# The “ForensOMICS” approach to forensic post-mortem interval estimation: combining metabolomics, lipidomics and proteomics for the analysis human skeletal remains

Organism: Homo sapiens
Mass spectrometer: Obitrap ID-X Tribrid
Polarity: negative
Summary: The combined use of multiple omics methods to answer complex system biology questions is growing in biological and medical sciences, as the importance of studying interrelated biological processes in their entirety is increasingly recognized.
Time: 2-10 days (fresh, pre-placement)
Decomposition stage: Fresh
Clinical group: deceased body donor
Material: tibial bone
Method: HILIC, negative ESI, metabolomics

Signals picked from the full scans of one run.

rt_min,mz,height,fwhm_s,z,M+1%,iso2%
2.61,519.3672,5.1e4,6,-,-,-
2.61,834.7168,5.1e4,3,-,-,-
2.62,581.1381,2.5e5,5,1,43,30
2.62,555.3479,2.0e5,8,1,24,-
2.62,353.1817,1.8e5,5,-,-,-
2.62,504.2689,1.1e5,5,1,28,-
2.62,771.5590,6.6e4,10,-,-,-
2.62,757.4518,5.1e4,3,-,-,-
2.62,685.4149,4.8e4,8,-,-,-
2.62,434.3024,4.7e4,4,-,-,-
2.62,622.3312,4.6e4,8,-,-,-
2.63,627.4453,2.5e5,6,1,52,14
2.63,735.5024,1.3e5,18,1,50,-
2.63,611.4144,1.0e5,7,1,40,-
2.63,552.4612,8.2e4,6,-,-,-
2.63,351.1846,6.8e4,5,-,-,-
2.63,565.4086,6.0e4,6,-,-,-
2.64,594.3366,1.5e5,6,-,-,-
2.64,710.4282,1.1e5,6,1,54,33
2.64,661.3521,1.0e5,6,1,49,-
2.64,580.3593,7.8e4,6,-,-,-
2.64,466.2926,7.4e4,5,-,-,-
2.64,531.3283,5.9e4,5,-,-,-
2.64,729.3396,5.7e4,6,-,-,-
2.64,352.1881,5.4e4,5,-,-,-
2.64,581.3651,5.2e4,8,-,-,-
2.65,419.3510,1.3e5,5,1,24,-
2.65,561.3542,7.8e4,9,-,-,-
2.65,662.3238,4.6e4,6,-,-,-
2.66,648.3918,7.5e4,7,1,49,-
2.66,857.6512,7.5e4,5,1,63,-
2.66,588.3729,7.3e4,6,-,-,-
2.66,795.6146,6.5e4,7,1,64,-
2.66,395.3146,6.3e4,4,-,-,-
2.66,485.0669,6.0e4,5,-,-,-
2.66,386.2895,4.9e4,5,-,-,-
2.66,562.3571,4.8e4,11,-,-,-
2.67,620.3521,1.4e5,7,1,44,-
2.67,454.3266,7.5e4,7,-,-,-
2.67,688.3393,6.2e4,7,-,-,-
2.67,733.4866,4.7e4,11,1,63,-
2.68,783.5596,1.9e5,8,1,49,15
2.68,905.6560,4.5e4,6,-,-,-
2.69,438.2969,1.2e5,5,1,35,-
2.70,625.4298,2.2e5,7,1,38,-
2.70,545.3315,6.1e4,7,-,-,-
2.70,709.4486,4.4e4,5,-,-,-
2.71,731.1548,6.9e4,5,1,66,46
2.71,562.3211,4.5e4,5,-,-,-
2.72,539.3933,1.2e5,9,1,49,-
2.72,445.2583,7.5e4,9,-,-,-
2.72,1067.0130,7.4e4,8,-,-,-
2.72,464.3124,6.1e4,8,-,-,-
2.72,735.4649,4.5e4,10,-,-,-
2.73,472.3629,6.8e4,7,-,-,-
2.73,807.1527,6.7e4,6,1,65,54
2.74,478.2920,1.2e5,6,1,26,-
2.74,588.3370,5.1e4,5,-,-,-
2.74,514.8914,4.6e4,8,-,-,-
2.75,357.2742,7.9e4,8,-,-,-
2.76,498.3781,6.7e4,5,-,-,-
2.77,374.3259,1.4e5,5,1,23,-
2.77,694.3052,4.4e4,4,-,-,-
2.78,558.3312,1.7e5,6,-,-,-
2.78,571.3453,1.1e5,8,1,46,-
2.78,626.3180,8.7e4,5,-,-,-
2.78,988.9855,8.6e4,5,-,-,-
2.78,573.3616,8.1e4,9,1,36,-
2.78,811.5545,6.3e4,5,1,68,-
2.78,874.6099,4.9e4,8,-,-,-
2.79,475.3412,2.0e5,5,1,42,-
2.79,845.5753,1.4e5,12,1,63,-
2.79,993.5902,1.2e5,5,1,52,-
2.79,701.5918,8.5e4,3,-,-,-
2.79,373.2608,8.3e4,4,-,-,-
2.79,521.0811,7.3e4,5,1,52,-
2.79,456.3427,7.0e4,7,-,-,-
2.79,875.5301,6.4e4,4,-,-,-
2.79,663.5363,6.4e4,2,-,-,-
2.79,395.2421,5.6e4,6,-,-,-
2.79,559.3618,5.4e4,5,-,-,-
2.79,400.2790,5.3e4,2,-,-,-
2.79,1113.0172,5.2e4,4,-,-,-
2.79,402.2842,4.9e4,4,-,-,-
2.79,494.1506,4.9e4,15,-,-,-
2.80,795.5598,2.5e5,6,1,49,-
2.80,840.3085,2.3e5,7,1,32,-
2.80,439.3410,2.1e5,6,-,-,-
2.80,494.3584,1.8e5,10,-,-,-
2.80,469.3513,1.6e5,7,-,-,-
2.80,620.3235,1.6e5,6,1,39,-
2.80,565.4456,1.3e5,7,1,40,-
2.80,600.3759,1.3e5,7,-,-,-
2.80,380.2708,1.2e5,12,-,-,-
2.80,721.4874,1.2e5,9,-,-,-
2.80,751.5334,1.1e5,11,-,-,-
2.80,467.3359,1.1e5,8,-,-,-
2.80,908.2955,1.0e5,7,-,-,-
2.80,440.2829,9.9e4,5,-,-,-
2.80,454.3603,9.8e4,7,-,-,-
2.80,877.6010,9.8e4,8,-,-,-
2.80,403.3217,9.7e4,5,-,-,-
2.80,587.3778,8.7e4,4,-,-,-
2.80,383.3148,8.6e4,5,-,-,-
2.80,468.3416,8.0e4,6,-,-,-
2.80,427.3411,7.8e4,7,-,-,-
2.80,755.5284,7.7e4,8,1,56,-
2.80,843.5796,7.6e4,11,-,-,-
2.80,778.5940,7.2e4,3,-,-,-
2.80,819.5587,7.0e4,12,-,-,-
2.80,659.5445,6.9e4,3,-,-,-
2.80,700.5045,6.8e4,6,-,-,-
2.80,761.5158,6.5e4,5,-,-,-
2.80,778.2782,6.3e4,8,-,-,-
2.80,457.3512,6.3e4,5,-,-,-
2.80,838.5727,5.9e4,5,-,-,-
2.80,561.3780,5.5e4,5,-,-,-
2.80,560.3288,5.4e4,3,-,-,-
2.80,770.5482,5.0e4,4,-,-,-
2.80,836.5567,4.8e4,5,-,-,-
2.80,1035.6946,4.8e4,9,-,-,-
2.80,485.3470,4.8e4,5,-,-,-
2.80,777.5124,4.8e4,8,-,-,-
2.80,791.5285,4.7e4,5,-,-,-
2.80,979.6663,4.7e4,9,-,-,-
2.80,394.3060,4.6e4,3,-,-,-
2.80,787.5341,4.5e4,6,-,-,-
2.81,1159.7087,1.5e5,5,1,54,-
2.81,599.3778,1.4e5,6,-,-,-
2.81,710.2911,1.3e5,5,-,-,-
2.81,698.3175,1.3e5,6,1,37,-
2.81,688.3110,1.3e5,6,-,-,-
2.81,766.3047,1.0e5,6,-,-,-
2.81,741.4757,8.2e4,12,-,-,-
2.81,699.4997,8.1e4,11,-,-,-
2.81,679.4423,6.2e4,12,-,-,-
2.81,463.3249,5.0e4,12,-,-,-
2.81,563.3899,4.5e4,3,-,-,-
2.82,553.4090,2.4e5,5,1,40,-
2.82,508.3404,2.0e5,6,1,53,-
2.82,691.4765,1.9e5,8,1,49,-
2.82,564.2643,1.4e5,5,1,42,-
2.82,805.5438,1.0e5,11,-,-,-
2.82,533.2898,7.1e4,5,-,-,-
2.82,881.6320,7.1e4,9,-,-,-
2.82,834.2922,6.2e4,6,-,-,-
2.82,841.5629,5.8e4,13,-,-,-
2.82,373.2390,5.4e4,2,-,-,-
2.83,453.3567,2.3e5,7,-,-,-
2.83,512.4749,1.7e5,4,-,-,-
2.83,374.1307,8.9e4,4,-,-,-
2.83,371.2900,7.2e4,6,-,-,-
2.83,564.5464,6.1e4,6,-,-,-
2.83,572.2119,5.9e4,6,-,-,-
2.83,746.5278,4.7e4,8,-,-,-
2.83,870.5971,4.7e4,12,-,-,-
2.83,891.5773,4.6e4,9,-,-,-
2.84,821.6124,2.3e5,7,1,47,-
2.84,847.5904,1.8e5,32,1,66,-
2.84,450.2967,1.5e5,6,-,-,-
2.84,557.3673,1.2e5,8,-,-,-
2.84,420.3210,1.2e5,12,-,-,-
2.84,725.5184,1.0e5,11,-,-,-
2.84,562.3853,1.0e5,5,-,-,-
2.84,527.2882,9.8e4,12,-,-,-
2.84,579.4108,9.8e4,4,-,-,-
2.84,866.6038,9.7e4,12,-,-,-
2.84,483.3649,9.5e4,6,-,-,-
2.84,723.4654,9.4e4,11,-,-,-
2.84,871.5922,9.1e4,10,-,-,-
2.84,411.3211,8.3e4,7,-,-,-
2.84,531.3515,8.1e4,7,-,-,-
2.84,649.4423,7.8e4,8,-,-,-
2.84,889.6007,7.4e4,13,1,55,-
2.84,753.5124,6.9e4,12,-,-,-
2.84,763.5727,6.9e4,12,1,62,-
2.84,749.5182,6.6e4,12,-,-,-
2.84,1111.0042,6.6e4,6,-,-,-
2.84,865.5620,5.6e4,5,-,-,-
2.84,529.3362,5.2e4,5,-,-,-
2.84,775.5340,5.2e4,13,-,-,-
2.84,491.3162,5.1e4,10,-,-,-
2.84,757.4689,4.8e4,9,-,-,-
2.84,846.2644,4.8e4,7,-,-,-
2.84,820.5616,4.6e4,15,-,-,-
2.85,833.5754,2.6e5,10,1,43,-
2.85,879.5779,2.3e5,6,-,-,-
2.85,499.3620,1.8e5,5,1,34,-
2.85,482.3581,1.7e5,5,-,-,-
2.85,1003.6697,1.5e5,5,1,58,-
2.85,613.3933,1.2e5,7,1,46,-
2.85,743.4921,1.1e5,7,-,-,-
2.85,660.3983,1.1e5,15,1,34,-
2.85,463.3774,9.6e4,7,-,-,-
2.85,879.6174,8.7e4,8,-,-,-
2.85,540.3650,8.6e4,5,-,-,-
2.85,823.5540,7.3e4,8,-,-,-
2.85,864.6252,7.0e4,22,-,-,-
2.85,512.1759,6.6e4,14,-,-,-
2.85,353.1622,6.5e4,5,-,-,-
